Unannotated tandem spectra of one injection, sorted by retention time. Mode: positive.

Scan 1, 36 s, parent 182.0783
strong (>30%): 97.9669 136.0740 141.9551 165.0520 182.0813
medium (5-30%): 87.0399 91.0520 100.9380 103.0418 103.0582 109.0382 116.9071 119.0489 119.0661 123.0453 131.9733 139.9595 141.0664 147.0428 149.0741 159.9634 163.9405
weak (<5%): 125.9571

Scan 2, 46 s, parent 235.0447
strong (>30%): 189.0416 207.0526
medium (5-30%): 100.9887 109.9599 116.9976 145.0125 147.9753 156.1341 161.0101 163.0291 181.0350 182.0318 184.9113 189.0038 189.9403 192.9503 198.2523 208.0238 208.0547 225.0649 226.0720 235.0476

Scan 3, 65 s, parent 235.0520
strong (>30%): 207.0515
medium (5-30%): 84.9565 100.9903 105.0312 118.9974 137.0058 145.0140 147.0149 149.0610 150.9444 162.9927 163.0287 177.9151 181.0358 189.0423 209.0730 225.0669

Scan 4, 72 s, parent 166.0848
strong (>30%): 120.0784 166.0853
medium (5-30%): 102.9677 121.0769 136.9465 149.0619 149.0803
weak (<5%): 107.0490 124.0779

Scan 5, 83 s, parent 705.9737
strong (>30%): 644.0066 705.9791
medium (5-30%): 186.9608 209.9085 251.0508 288.2778 296.9381 306.9109 371.9663 372.7954 375.0108 393.9700 412.8810 498.8798 517.9832 581.3093 581.9952 601.9922 602.0345 603.0585 617.9526 619.9588 645.0247 646.0161 657.9839 665.9800 678.9852 685.9902

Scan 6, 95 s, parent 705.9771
strong (>30%): 644.0106 705.9841
medium (5-30%): 80.9458 125.0263 211.9007 355.8032 383.0058 402.7892 444.5334 446.0555 505.4901 517.3242 519.9904 541.9972 582.0198 597.2648 602.0175 644.9590 645.0200 646.0005 672.3819 686.6694 688.0350
weak (<5%): 336.1874 392.8118 403.8595 498.1015 539.9949

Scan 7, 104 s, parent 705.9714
strong (>30%): 644.0109 705.9805
medium (5-30%): 397.0251 496.9473 602.0288 622.0533 661.0464
weak (<5%): 194.8874 292.9326 300.9807 325.9989 331.0047 413.9885 419.3725 499.9984 519.9977 582.0253 585.4529 602.2671 629.8268 643.8486 653.6886

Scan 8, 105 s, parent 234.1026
strong (>30%): 84.9606 95.0822 157.0486 168.9218 177.2146 187.0050 189.9882 202.9933 204.9355 205.0114 207.0571 215.0817 234.1045

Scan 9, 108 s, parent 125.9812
strong (>30%): 84.9579
medium (5-30%): 102.9683 115.0271 120.9811

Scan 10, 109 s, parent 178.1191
strong (>30%): 178.1206
medium (5-30%): 91.0508 107.9475 119.0439 124.9571 131.0031 146.9542 149.0097 150.0166 158.9651 161.0111
weak (<5%): 160.0483

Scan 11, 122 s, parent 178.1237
strong (>30%): 119.0467 131.0016 143.1029 155.9827 158.9675 169.9404
medium (5-30%): 172.9534

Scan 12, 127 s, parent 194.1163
strong (>30%): 135.0445 194.1150
medium (5-30%): 89.0605 133.0836 137.0469 139.0402 182.9867

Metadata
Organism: Homo sapiens
Mass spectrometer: maXis impact HD
Method: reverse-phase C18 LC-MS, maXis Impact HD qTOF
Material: stool (fecal swab)
Extract: 90% ethanol-water
Dataset: American Gut Phase 1 - Metabolomics
Accession: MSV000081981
